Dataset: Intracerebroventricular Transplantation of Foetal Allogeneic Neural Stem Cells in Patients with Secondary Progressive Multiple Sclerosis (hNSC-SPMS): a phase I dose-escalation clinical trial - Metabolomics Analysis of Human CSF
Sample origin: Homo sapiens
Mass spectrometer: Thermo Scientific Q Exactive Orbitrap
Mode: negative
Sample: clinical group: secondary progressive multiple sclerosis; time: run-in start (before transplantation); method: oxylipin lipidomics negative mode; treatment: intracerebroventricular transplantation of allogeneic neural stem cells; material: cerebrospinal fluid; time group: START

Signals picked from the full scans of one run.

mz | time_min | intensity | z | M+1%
187.1333 | 3.50 | 1.3e5 | - | -
375.0423 | 3.50 | 5.2e4 | - | -
227.1285 | 3.50 | 5.0e4 | - | -
224.6716 | 3.50 | 3.7e4 | - | -
148.9791 | 3.50 | 3.0e4 | - | -
152.0707 | 3.50 | 2.3e4 | - | -
499.0901 | 3.51 | 1.2e5 | - | -
270.2075 | 3.51 | 4.9e4 | - | -
132.0443 | 3.51 | 2.9e4 | - | -
255.1220 | 3.51 | 2.6e4 | - | -
125.0596 | 3.51 | 2.4e4 | - | -
149.0710 | 3.51 | 6.2e4 | - | -
108.0441 | 3.51 | 3.9e4 | - | -
584.1390 | 3.51 | 3.3e4 | - | -
152.9776 | 3.52 | 3.2e4 | - | -
225.1241 | 3.52 | 2.2e4 | - | -
645.1308 | 3.53 | 3.7e4 | - | -
145.9297 | 3.53 | 3.0e4 | - | -
182.1177 | 3.53 | 2.9e4 | - | -
111.0074 | 3.53 | 2.8e4 | - | -
194.0816 | 3.53 | 2.1e4 | - | -
180.9725 | 3.53 | 7.0e4 | - | -
206.9723 | 3.53 | 2.6e4 | - | -
264.0299 | 3.53 | 2.4e4 | - | -
261.9140 | 3.53 | 2.1e4 | - | -
226.9970 | 3.53 | 2.0e4 | - | -
178.9769 | 3.54 | 6.7e4 | - | -
255.1603 | 3.54 | 5.4e4 | - | -
235.9440 | 3.54 | 3.4e4 | - | -
213.0761 | 3.54 | 2.3e4 | - | -
154.9952 | 3.54 | 2.1e4 | - | -
107.0238 | 3.54 | 2.5e4 | - | -
285.9424 | 3.54 | 2.4e4 | - | -
423.1926 | 3.54 | 2.2e4 | - | -
257.1033 | 3.54 | 2.1e4 | - | -
223.3756 | 3.55 | 2.5e5 | - | -
249.9781 | 3.55 | 1.5e5 | - | -
289.9369 | 3.55 | 1.5e5 | - | -
582.1413 | 3.55 | 1.2e5 | - | -
571.1117 | 3.55 | 6.2e4 | - | -
358.0137 | 3.55 | 2.6e4 | - | -
221.9829 | 3.55 | 2.1e4 | - | -
222.6833 | 3.55 | 1.6e5 | - | -
238.6775 | 3.55 | 7.6e4 | - | -
235.9259 | 3.55 | 4.4e4 | - | -
242.1758 | 3.55 | 3.3e4 | - | -
376.0248 | 3.55 | 3.3e4 | - | -
209.1176 | 3.55 | 2.6e4 | - | -
552.1489 | 3.55 | 2.4e4 | - | -
207.9310 | 3.55 | 2.1e4 | - | -
282.9947 | 3.55 | 2.1e4 | - | -
152.0819 | 3.55 | 2.0e4 | - | -
191.1072 | 3.56 | 5.2e4 | - | -
511.1166 | 3.56 | 4.3e4 | - | -
431.2649 | 3.56 | 3.8e4 | - | -
127.0388 | 3.56 | 3.2e4 | - | -
103.9189 | 3.56 | 3.2e4 | - | -
182.0928 | 3.56 | 2.2e4 | - | -
170.0814 | 3.56 | 2.0e4 | - | -
515.1217 | 3.57 | 1.3e5 | 1 | 29
223.3789 | 3.57 | 1.1e5 | - | -
193.9259 | 3.57 | 4.1e4 | - | -
505.0932 | 3.57 | 3.6e4 | - | -
289.0692 | 3.57 | 3.1e4 | - | -
583.1100 | 3.57 | 2.7e4 | - | -
303.9888 | 3.57 | 1.2e5 | - | -
459.2028 | 3.57 | 6.4e4 | - | -
118.9256 | 3.57 | 5.8e4 | - | -
253.9550 | 3.57 | 2.2e4 | - | -
169.0498 | 3.57 | 2.2e4 | - | -
309.1707 | 3.57 | 2.2e4 | - | -
211.1333 | 3.58 | 6.4e4 | - | -
292.9952 | 3.58 | 3.5e4 | - | -
389.2698 | 3.58 | 3.0e4 | - | -
154.0976 | 3.58 | 2.0e4 | - | -
351.0346 | 3.58 | 1.9e5 | 1 | 19
208.9759 | 3.58 | 2.5e4 | - | -
267.1605 | 3.59 | 2.3e4 | - | -
227.0040 | 3.60 | 3.2e5 | - | -
361.0636 | 3.60 | 4.7e4 | - | -
146.9376 | 3.60 | 3.5e4 | - | -
239.9031 | 3.60 | 2.6e4 | - | -
316.0576 | 3.60 | 2.5e4 | - | -
164.0708 | 3.60 | 2.1e4 | - | -
239.1647 | 3.60 | 2.1e4 | - | -
315.0581 | 3.60 | 1.2e5 | - | -
199.9406 | 3.60 | 5.0e4 | - | -
216.1237 | 3.60 | 4.1e4 | - | -
243.0177 | 3.60 | 3.5e4 | - | -
405.0897 | 3.60 | 2.8e4 | - | -
209.1541 | 3.60 | 2.4e4 | - | -
105.0445 | 3.61 | 3.5e4 | - | -
339.9192 | 3.61 | 2.0e4 | - | -
601.3233 | 3.61 | 7.8e4 | - | -
221.0818 | 3.62 | 2.3e5 | 1 | 15
325.2496 | 3.62 | 5.2e4 | - | -
249.1533 | 3.62 | 2.7e4 | - | -
445.2963 | 3.63 | 1.7e5 | 1 | 30
419.0510 | 3.63 | 5.2e4 | - | -
267.9290 | 3.63 | 2.5e4 | - | -
168.0658 | 3.63 | 2.3e4 | - | -
513.2837 | 3.63 | 2.1e4 | - | -
427.0324 | 3.63 | 3.9e4 | - | -
277.0338 | 3.64 | 3.1e4 | - | -
167.0193 | 3.65 | 1.9e5 | - | -
209.0667 | 3.65 | 1.1e5 | - | -
286.0647 | 3.65 | 6.2e4 | - | -
150.0119 | 3.65 | 5.9e4 | - | -
287.0621 | 3.65 | 5.8e4 | - | -
150.9878 | 3.65 | 4.8e4 | - | -
505.2081 | 3.65 | 3.2e4 | - | -
194.0816 | 3.65 | 2.1e4 | - | -
239.1286 | 3.66 | 1.6e5 | 1 | 19
223.3756 | 3.66 | 1.3e5 | - | -
225.1129 | 3.66 | 6.9e4 | - | -
251.1289 | 3.66 | 3.2e4 | - | -
307.1167 | 3.66 | 2.9e4 | - | -
186.1129 | 3.66 | 2.0e4 | - | -
195.1385 | 3.66 | 2.7e5 | 1 | 14
239.4466 | 3.66 | 7.1e4 | - | -
401.2544 | 3.66 | 2.4e4 | - | -
193.0864 | 3.66 | 2.0e4 | - | -
269.1314 | 3.67 | 7.4e4 | 1 | 25
309.1706 | 3.67 | 3.4e4 | - | -
311.0631 | 3.68 | 3.1e4 | - | -
165.0660 | 3.68 | 2.8e4 | - | -
207.1134 | 3.68 | 2.4e4 | - | -
223.1201 | 3.69 | 2.1e4 | - | -
451.0227 | 3.69 | 3.9e4 | - | -
202.9391 | 3.69 | 2.5e4 | - | -
329.1970 | 3.69 | 2.1e4 | - | -
223.3755 | 3.70 | 1.5e5 | - | -
239.4451 | 3.70 | 7.7e4 | - | -
222.6841 | 3.71 | 7.2e4 | - | -
501.2050 | 3.71 | 5.6e4 | 1 | 36
273.1709 | 3.71 | 4.5e4 | - | -
567.3180 | 3.71 | 5.5e4 | - | -
315.1371 | 3.72 | 8.2e4 | - | -
346.1774 | 3.72 | 3.2e4 | - | -
329.2336 | 3.72 | 1.7e5 | 1 | 25
283.1107 | 3.72 | 1.4e5 | 1 | 16
551.1479 | 3.72 | 4.7e4 | 1 | 46
174.0012 | 3.72 | 2.3e4 | - | -
367.0295 | 3.73 | 2.6e5 | 1 | 23
558.1196 | 3.73 | 1.3e5 | 1 | 29
241.0025 | 3.73 | 1.0e5 | - | -
259.0132 | 3.73 | 8.8e4 | - | -
421.0846 | 3.73 | 7.7e4 | - | -
301.0059 | 3.73 | 7.6e4 | - | -
503.2291 | 3.73 | 7.1e4 | 1 | 30
345.2284 | 3.73 | 5.9e4 | - | -
323.2208 | 3.73 | 4.7e4 | - | -
284.9744 | 3.73 | 4.6e4 | - | -
302.0230 | 3.73 | 4.5e4 | - | -
669.4384 | 3.73 | 3.3e4 | - | -
413.1553 | 3.73 | 2.4e4 | - | -
317.0548 | 3.73 | 2.3e4 | - | -
315.0215 | 3.73 | 2.3e4 | - | -
282.9951 | 3.74 | 1.0e5 | - | -
376.0245 | 3.74 | 6.6e4 | - | -
358.0139 | 3.74 | 5.6e4 | - | -
243.0180 | 3.74 | 5.1e4 | - | -
118.9257 | 3.74 | 4.9e4 | - | -
573.3650 | 3.74 | 4.9e4 | - | -
208.9757 | 3.74 | 4.2e4 | - | -
405.0897 | 3.74 | 4.2e4 | - | -
316.0575 | 3.74 | 3.1e4 | - | -
160.9726 | 3.74 | 2.9e4 | - | -
411.0014 | 3.74 | 2.9e4 | - | -
626.1075 | 3.74 | 2.8e4 | - | -
423.1928 | 3.74 | 2.6e4 | - | -
283.9945 | 3.74 | 2.2e4 | - | -
315.0582 | 3.74 | 1.7e5 | - | -
351.0347 | 3.74 | 1.2e5 | 1 | 24
222.6789 | 3.74 | 9.5e4 | - | -
361.1636 | 3.74 | 8.6e4 | 1 | 17
238.6724 | 3.74 | 5.0e4 | - | -
309.0838 | 3.74 | 4.8e4 | - | -
361.0636 | 3.74 | 3.6e4 | - | -
127.0384 | 3.74 | 3.0e4 | - | -
220.1466 | 3.74 | 2.8e4 | - | -
243.1239 | 3.74 | 2.0e4 | - | -
236.1053 | 3.75 | 1.9e5 | 1 | 14
221.1545 | 3.75 | 1.2e5 | 1 | 16
411.1583 | 3.75 | 6.1e4 | 1 | 26
209.1542 | 3.75 | 3.4e4 | - | -
447.0824 | 3.75 | 3.1e4 | - | -
431.2652 | 3.75 | 3.5e4 | - | -
431.2291 | 3.75 | 2.9e4 | - | -
705.3290 | 3.76 | 3.2e5 | 1 | 47
695.3003 | 3.76 | 3.9e4 | - | -
257.1759 | 3.77 | 2.3e5 | 1 | 18
237.0439 | 3.77 | 8.4e4 | - | -
467.2652 | 3.77 | 8.3e4 | 1 | 27
279.1580 | 3.77 | 5.2e4 | - | -
331.2494 | 3.77 | 2.5e4 | - | -
253.0752 | 3.77 | 4.9e4 | - | -
445.2965 | 3.78 | 5.0e4 | - | -
393.2285 | 3.78 | 4.8e4 | - | -
315.1814 | 3.78 | 3.7e4 | - | -
